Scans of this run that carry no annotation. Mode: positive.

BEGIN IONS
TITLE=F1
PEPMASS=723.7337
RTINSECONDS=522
59.0632 1
88.1134 33
250.2528 1
264.2681 3
370.3520 1
421.3336 1
422.3312 1
423.3378 2
424.3407 3
425.3567 1
426.3549 1
451.3726 1
580.3636 1
600.6187 1
603.5293 2
604.5283 3
607.3931 1
618.6167 17
636.6289 8
663.4490 1
688.6007 1
705.6525 1
705.6925 5
706.5065 7
706.5950 1
723.7351 100
END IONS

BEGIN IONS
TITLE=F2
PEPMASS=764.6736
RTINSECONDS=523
88.1141 5
184.0744 6
185.0777 2
575.5027 7
579.5371 4
603.5327 5
623.5049 100
764.6663 24
END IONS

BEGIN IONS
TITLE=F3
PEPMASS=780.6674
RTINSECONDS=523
146.9800 1
184.0740 11
313.2718 3
339.2915 5
381.3015 3
389.3017 1
463.3808 12
465.3910 2
475.3354 1
479.3724 6
481.3864 7
489.3914 1
491.4094 2
507.4072 7
509.4230 1
521.4523 2
549.4892 17
575.5037 13
577.5183 27
597.4879 12
603.5340 42
605.5496 3
631.5687 5
721.4766 15
745.6232 9
762.7552 2
763.6359 2
780.6659 100
END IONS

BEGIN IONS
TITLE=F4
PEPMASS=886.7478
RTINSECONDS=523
261.2171 2
337.2733 2
547.4708 6
569.4541 4
571.4710 7
573.4871 10
575.5023 5
589.4818 4
597.4860 13
599.5048 6
601.5184 3
828.6954 2
833.6940 2
851.7102 100
869.7193 8
886.7395 93
END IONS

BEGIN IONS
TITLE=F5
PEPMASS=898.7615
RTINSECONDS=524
184.0726 13
551.5002 4
561.4921 5
575.4945 4
575.5131 7
577.5144 14
599.4342 3
599.5037 17
601.5173 18
602.5097 5
603.5271 12
604.5364 20
615.4917 17
616.4973 28
625.4448 4
655.6169 5
715.6082 3
761.5129 6
777.6478 5
779.6019 15
810.5920 15
811.5984 84
815.6743 4
821.6058 8
837.6726 5
838.6816 100
839.6021 12
840.6464 16
846.6508 4
863.6744 6
863.7038 24
863.7555 5
880.7534 6
881.6954 29
881.7491 6
895.8284 5
END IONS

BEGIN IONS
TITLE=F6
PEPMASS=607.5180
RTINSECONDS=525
59.0627 65
95.0853 2
121.0939 2
123.1160 4
145.1031 6
185.1405 3
211.1399 4
266.2831 8
267.2083 7
267.2940 14
269.2285 100
281.1218 2
336.1883 4
515.5043 3
547.4403 17
566.5062 3
589.5540 15
589.5818 5
589.6152 35
590.5573 4
END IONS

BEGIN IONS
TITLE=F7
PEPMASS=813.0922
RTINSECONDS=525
125.0005 4
184.0733 100
185.0745 4
339.2919 2
524.3707 3
627.5413 5
628.5220 3
671.6302 4
777.6982 5
778.5963 5
788.6036 6
794.6924 4
795.6957 8
809.5806 4
809.6348 6
810.6064 12
END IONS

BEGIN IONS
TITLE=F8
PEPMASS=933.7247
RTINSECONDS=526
277.2165 5
278.2199 2
436.3479 2
491.3745 10
492.3781 8
493.4006 3
588.4670 3
601.5195 2
603.5410 20
604.5383 35
615.4983 41
616.5026 87
618.5159 2
633.4987 2
634.5134 6
702.6288 2
773.6415 6
774.6329 43
800.6788 3
802.6909 2
815.6953 2
816.7171 3
846.6934 4
870.7941 3
880.7474 21
898.7589 100
916.7186 8
916.7695 5
930.7693 3
END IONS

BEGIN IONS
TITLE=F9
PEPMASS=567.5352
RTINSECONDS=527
71.0870 2
85.1051 2
93.0720 2
95.0844 2
109.1049 4
121.0991 5
123.1172 4
135.1160 3
147.1140 2
159.1157 3
163.1490 3
177.1562 3
181.1612 3
213.1661 2
214.1699 1
221.2220 2
239.2370 23
247.2480 2
251.1974 3
265.2555 8
267.2110 5
267.2696 5
269.2281 68
270.2305 46
283.2097 3
283.2659 15
297.2364 3
521.4920 11
550.5289 11
567.5311 100
END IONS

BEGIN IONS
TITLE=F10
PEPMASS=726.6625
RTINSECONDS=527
59.0643 8
60.0696 4
88.1130 38
89.1202 9
95.0872 5
102.1303 5
121.1009 5
165.0918 8
197.0784 4
203.1753 5
293.3086 5
310.3053 4
311.2388 6
312.2651 4
328.3284 4
351.2416 4
385.2701 13
386.2763 5
387.2870 7
409.3787 11
455.3472 5
523.4842 5
577.5236 26
578.5085 7
607.5800 12
639.6492 33
645.4736 7
690.6758 22
691.5714 11
691.6039 6
691.6331 17
691.6533 6
708.5787 14
708.6332 9
708.6907 100
709.6148 66
END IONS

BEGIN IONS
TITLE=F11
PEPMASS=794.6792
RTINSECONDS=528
132.1391 1
184.0744 3
264.2642 1
339.2924 1
381.3083 1
449.3614 3
467.3755 3
477.4039 1
491.8162 1
493.3897 22
494.3862 1
495.4042 15
521.3652 1
521.4177 8
523.4614 1
549.4542 1
549.4821 1
575.5148 2
577.5133 1
579.5351 2
589.5164 1
603.5356 9
605.5516 16
623.5011 10
652.5426 1
653.5461 10
735.5678 1
777.6038 1
777.6465 1
794.6759 100
END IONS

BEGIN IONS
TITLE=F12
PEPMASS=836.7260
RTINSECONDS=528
184.0731 26
185.0778 4
361.2761 5
476.3876 9
519.4420 8
521.4505 5
537.4048 3
537.4330 4
545.4612 18
547.4719 57
548.4894 3
549.4876 21
563.4219 3
563.4653 9
564.4844 3
565.4821 11
573.4925 14
575.5043 20
576.5057 4
577.5190 13
590.4874 3
591.4957 3
603.5377 4
651.5329 20
653.5337 3
653.6027 3
695.6409 3
759.6033 5
776.5974 3
777.5922 8
778.6226 3
783.6640 4
801.6953 45
818.7676 3
819.6981 15
836.7157 100
END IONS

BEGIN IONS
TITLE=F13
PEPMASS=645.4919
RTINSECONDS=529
133.0841 1
135.1188 1
149.1313 1
154.0600 1
197.0814 18
203.1853 1
237.1103 1
255.2197 1
313.2727 3
315.2815 1
331.1821 1
341.3074 1
342.2937 1
342.3173 1
343.3181 1
344.3051 1
344.3257 1
370.3433 2
371.3410 2
393.3586 2
449.4258 1
459.2794 2
460.2791 2
460.3039 2
509.3530 2
523.3760 1
608.5701 3
609.5741 3
610.5747 35
613.4573 2
614.4750 1
627.4784 4
627.5626 1
645.4910 100
END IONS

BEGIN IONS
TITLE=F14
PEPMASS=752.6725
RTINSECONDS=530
88.1140 18
102.1296 7
103.0873 1
252.2669 1
264.2704 6
265.2733 5
266.2854 1
319.1931 1
337.2635 1
361.2744 3
392.2860 1
405.3242 2
453.3435 1
453.3600 1
479.3631 2
506.3738 1
521.4538 3
549.4909 4
575.4969 4
577.5197 7
614.6010 1
614.6313 2
615.6102 1
632.6310 14
633.6431 18
635.6351 2
635.6667 1
650.6436 3
651.6531 5
653.6499 2
717.5735 4
717.6034 3
734.7040 4
735.6885 1
750.1494 2
752.6616 100
END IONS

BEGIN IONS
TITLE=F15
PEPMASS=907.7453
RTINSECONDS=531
277.2173 7
278.2198 4
467.3708 6
468.3753 7
493.3828 8
494.3956 8
507.4030 9
508.4117 10
533.4219 8
534.4236 13
575.5104 4
576.5155 3
577.5200 27
578.5223 61
579.5234 3
580.5352 3
589.4828 17
590.4860 29
592.5028 4
607.4950 4
608.4944 5
615.5027 21
616.5014 48
632.4909 3
633.5175 3
634.5081 10
748.6277 4
749.5715 2
772.6539 4
790.6608 4
854.7349 17
872.7416 100
889.7653 3
890.7167 5
890.7537 8
904.8275 3
END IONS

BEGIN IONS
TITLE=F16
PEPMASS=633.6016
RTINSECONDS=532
252.2685 11
253.2727 7
264.2692 100
265.2729 80
282.2800 17
283.2828 13
368.3908 3
369.3928 4
603.6251 10
615.6272 46
631.6117 3
END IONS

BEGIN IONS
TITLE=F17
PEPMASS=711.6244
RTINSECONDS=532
59.0651 2
71.0547 1
264.2643 1
265.2405 1
266.2575 1
339.2942 1
340.3076 1
409.3306 10
410.3348 16
411.3382 25
412.3418 17
413.3545 5
414.3575 2
435.3467 2
436.3537 5
437.3545 9
438.3571 8
439.3707 2
440.3756 3
575.5071 2
576.5004 2
576.5104 1
577.5094 9
578.5103 16
603.5289 2
604.5196 1
604.5428 2
605.5423 4
606.5416 23
634.6468 2
652.6471 2
676.6004 1
693.5956 1
694.5854 1
709.3443 1
711.6236 100
END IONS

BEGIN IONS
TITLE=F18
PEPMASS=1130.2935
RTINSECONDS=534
267.0002 1
281.0519 3
297.0812 1
341.0180 4
355.0695 12
371.1017 17
415.0372 1
429.0891 8
445.1195 11
503.1052 2
519.1408 3
593.1582 1
1130.2955 100
END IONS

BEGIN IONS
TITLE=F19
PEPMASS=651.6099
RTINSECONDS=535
252.2698 6
253.2729 4
264.2694 40
265.2730 34
282.2804 9
283.2837 7
603.6299 6
615.6290 24
633.6371 100
END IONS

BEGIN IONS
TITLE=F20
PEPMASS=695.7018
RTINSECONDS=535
264.2698 3
339.2912 10
340.2949 10
395.3546 10
396.3575 14
580.5397 2
632.6354 11
650.6475 4
660.6027 100
678.6136 5
END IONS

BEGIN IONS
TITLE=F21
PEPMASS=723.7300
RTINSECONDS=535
74.0993 10
231.1746 2
245.1873 3
264.2703 11
283.2453 3
292.3007 14
293.3055 12
310.3111 3
311.3150 5
338.2832 2
423.3619 13
424.3665 20
426.3819 2
451.3810 3
452.3845 5
548.4781 2
576.5067 7
604.5377 2
605.5445 3
606.5490 3
614.6358 4
632.6341 52
650.6462 15
657.6710 4
663.4493 4
687.6840 4
688.6180 6
705.6954 100
706.4955 4
706.5286 2
706.6270 5
END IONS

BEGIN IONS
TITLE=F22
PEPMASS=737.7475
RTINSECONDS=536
59.0631 2
88.1140 34
264.2684 4
282.2817 1
432.2866 1
436.3494 3
437.3579 4
438.3637 6
439.3679 3
440.3735 2
464.3866 1
465.3878 2
466.4073 1
575.4933 1
576.5037 1
602.5218 2
603.5289 4
604.5322 8
614.6144 1
632.6349 21
650.6434 9
701.6917 1
702.5814 4
719.7032 2
720.5267 2
720.6074 3
737.7479 100
END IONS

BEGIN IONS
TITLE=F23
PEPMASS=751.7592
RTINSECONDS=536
59.0626 4
88.1152 6
101.1065 3
102.1290 33
264.2680 18
265.2732 3
282.2827 3
495.3561 4
614.6189 6
616.6325 3
616.6465 3
632.6361 64
633.6234 3
634.6378 49
650.6451 27
651.6240 3
651.6564 4
652.6459 10
710.3861 8
710.4245 3
715.6411 3
716.6723 4
751.7651 100
END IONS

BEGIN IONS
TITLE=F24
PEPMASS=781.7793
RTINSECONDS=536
59.0648 2
86.0994 3
102.1302 2
132.1389 96
184.0731 13
475.3271 2
482.3900 3
508.4087 4
532.5388 2
549.4985 3
551.5073 3
574.5671 7
576.5067 3
577.5006 3
577.5188 7
578.5237 16
598.4891 12
606.5456 5
651.5903 50
699.5903 12
705.7018 5
722.4820 13
722.5659 3
723.6997 3
746.6293 18
763.6360 16
764.6135 2
764.6625 2
781.7734 100
END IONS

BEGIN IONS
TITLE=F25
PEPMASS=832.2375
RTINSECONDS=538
147.0644 1
184.0740 6
185.0754 1
207.0324 1
221.0853 4
267.0009 1
281.0525 8
295.1047 1
326.9693 1
341.0193 3
355.0713 26
400.9861 1
415.0356 3
429.0886 4
489.0497 1
503.1099 4
521.4610 1
575.5037 4
577.1287 2
601.5168 1
690.6440 2
815.2037 1
815.2355 1
832.2423 100
END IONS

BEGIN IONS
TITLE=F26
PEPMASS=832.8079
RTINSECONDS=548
184.0737 31
185.0761 3
280.2986 2
292.3010 16
310.3155 2
521.4537 4
533.4185 2
549.4828 5
559.4397 3
561.4490 2
573.4838 7
575.5031 11
576.5030 3
577.5170 6
601.5176 5
603.5331 3
649.5142 2
759.5816 3
773.5162 4
784.7950 3
796.8039 8
814.8002 100
815.6695 5
832.7992 26
END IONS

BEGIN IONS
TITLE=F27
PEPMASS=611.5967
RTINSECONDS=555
257.2476 3
265.2510 3
270.2348 3
311.2605 11
312.2609 5
313.2744 53
314.2802 7
337.2805 3
338.2828 5
339.2836 3
339.2960 5
340.2958 9
341.3089 11
369.3407 3
576.5064 45
576.6008 5
593.5865 100
594.5184 4
594.5753 6
611.5927 51
END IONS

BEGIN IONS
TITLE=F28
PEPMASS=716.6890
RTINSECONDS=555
59.0638 19
165.0918 13
166.0971 3
269.2223 2
393.2332 3
429.3683 4
430.3607 5
500.4131 6
575.5031 100
578.5156 2
601.5159 7
681.6241 5
698.5819 3
698.6130 3
699.6598 3
716.6881 89
END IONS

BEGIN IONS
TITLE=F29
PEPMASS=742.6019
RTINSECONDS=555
425.4008 2
461.3531 1
513.3940 2
515.3912 1
598.4794 1
600.5079 1
601.5174 19
604.5428 1
627.5327 3
689.5043 1
707.5207 2
725.5144 1
725.5828 1
725.6453 1
740.2324 1
742.6036 100
END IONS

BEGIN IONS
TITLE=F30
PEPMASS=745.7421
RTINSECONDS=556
88.1138 31
149.1348 3
163.1431 6
184.0725 12
191.1785 2
197.0827 30
198.0883 7
203.1836 3
237.1122 7
238.1206 2
327.2983 3
341.3130 4
463.3835 3
491.4253 3
517.4310 3
575.5134 6
601.5239 8
602.5144 8
602.5277 7
603.5267 11
603.5571 5
604.4682 4
604.5430 100
646.4801 3
647.4764 4
686.6226 21
728.5746 35
728.6135 9
728.6580 7
742.6055 3
END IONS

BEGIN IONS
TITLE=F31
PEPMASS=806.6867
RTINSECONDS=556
88.1136 6
184.0741 65
313.2771 2
507.4070 2
533.4207 6
535.4377 2
547.4723 13
549.4893 70
575.5038 100
577.5200 53
603.5365 6
789.6556 7
806.6811 79
END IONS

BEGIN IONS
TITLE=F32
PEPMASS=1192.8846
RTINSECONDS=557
570.3903 2
623.5040 36
764.5236 40
1192.8864 100
END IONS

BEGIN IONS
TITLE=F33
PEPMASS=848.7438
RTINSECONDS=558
184.0729 8
264.2684 7
339.2922 1
502.4966 5
520.5121 5
531.4360 1
549.4837 10
551.5010 2
575.4697 5
575.5015 11
576.5020 2
577.5177 15
589.5140 4
603.5331 7
760.5832 8
761.5859 54
790.6058 2
790.6348 2
813.7226 2
830.7343 32
831.6805 1
831.7021 1
848.7378 100
END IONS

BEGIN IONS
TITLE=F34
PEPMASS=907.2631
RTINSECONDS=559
147.0652 1
207.0341 1
221.0835 3
222.0848 1
266.9989 1
281.0525 3
282.0533 1
295.1050 1
296.1095 1
341.0176 4
342.0172 2
355.0690 7
356.0726 5
415.0325 1
429.0883 10
430.0915 9
475.0009 1
503.0888 1
503.1120 1
504.1085 2
577.5150 1
578.5217 1
579.5308 1
580.5248 1
600.5123 1
603.5370 1
604.5427 1
607.4860 1
607.5264 1
633.5043 1
806.5735 1
871.7272 1
871.7676 1
889.7405 1
890.2337 1
907.2592 100
END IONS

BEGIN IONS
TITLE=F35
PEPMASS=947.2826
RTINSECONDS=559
59.0634 6
74.1005 2
88.1145 2
102.1311 2
339.2848 3
601.5221 1
603.5326 1
604.5124 2
620.5386 2
627.5302 2
630.5471 1
647.5221 3
664.5067 2
816.7023 2
865.7091 3
865.7361 1
869.7295 2
880.4933 1
883.7610 2
888.7359 1
911.7921 2
929.8337 1
947.2870 100
END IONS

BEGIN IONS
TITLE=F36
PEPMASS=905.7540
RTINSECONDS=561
59.0644 16
184.0753 8
281.0518 6
313.2771 5
339.2879 6
341.0219 5
355.0688 10
429.0864 16
575.5126 5
576.5079 14
577.5182 58
578.5201 90
587.4945 9
588.4818 4
588.5156 8
590.5188 6
601.5333 6
602.5200 10
603.5353 28
604.5413 25
605.4863 14
606.4862 18
606.5391 6
608.5143 4
614.4883 6
623.5097 5
631.4902 12
632.5024 23
788.6194 7
818.6573 4
852.7534 8
870.7473 100
888.6781 5
888.7201 6
888.7497 15
893.7194 7
END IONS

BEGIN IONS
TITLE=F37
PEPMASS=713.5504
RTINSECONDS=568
135.1184 1
149.1346 1
161.1354 1
163.1452 1
177.1637 1
191.1787 1
197.0807 18
203.1827 1
217.1983 1
231.2095 1
245.2270 1
271.2357 1
381.3525 1
393.3524 1
411.3467 4
412.3483 7
439.3758 11
440.3855 16
461.4173 1
467.4044 1
481.3295 1
517.4762 1
523.4729 1
535.3657 2
551.5026 3
552.5057 7
577.4229 1
579.5260 2
580.5332 9
603.4503 2
663.5052 1
678.6483 1
681.5148 3
695.5273 2
695.5638 2
713.5479 100
END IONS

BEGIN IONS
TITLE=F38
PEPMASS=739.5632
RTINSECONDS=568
439.3788 31
440.3825 44
465.3946 47
466.3973 81
467.4111 4
468.4129 7
493.4265 3
494.4278 7
522.4597 2
549.4895 5
550.4908 16
577.5184 22
578.5226 100
722.6320 2
END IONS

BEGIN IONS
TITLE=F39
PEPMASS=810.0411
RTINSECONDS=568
88.1145 8
184.0725 4
536.4446 3
549.4854 14
550.4906 36
577.5186 31
578.5212 100
792.6794 4
END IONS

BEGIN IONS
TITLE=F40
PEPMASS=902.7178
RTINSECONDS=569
184.0735 4
265.2559 3
337.2731 3
557.4531 11
575.5050 12
577.5192 15
587.5068 3
589.4788 3
589.4972 4
589.5280 3
590.5251 5
591.5279 15
599.5071 6
601.5174 15
603.5183 100
605.4548 3
605.4929 3
605.5182 8
615.5063 7
615.5320 4
617.5049 8
621.4917 3
629.5106 18
631.5106 4
787.5977 12
815.6336 8
815.7018 19
817.6155 4
820.6104 4
820.6468 6
842.5588 3
844.6896 3
867.7425 7
884.8101 4
885.6668 3
885.7457 42
END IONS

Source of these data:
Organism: Mus musculus
Study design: Mice fed a 5% ethanol diet for 10 days were injected with adenovirus expressing shRNA against Bmal1 or a control shRNA (Lacz) to test how Bmal1 knockdown affects liver metabolism. Liver tissue from each group was pooled. Pooled plasma, lipid standards and pooled experiment samples served as QC and standards.
Method: positive mode
Treatment: 5% ethanol diet, 10 days
Material: liver tissue (pooled)
Genotype: control (shLacz adenovirus)
Study: Metabolomics Workbench ST000674 - GNPS - Bmal1-ethanol based diet and liver injury
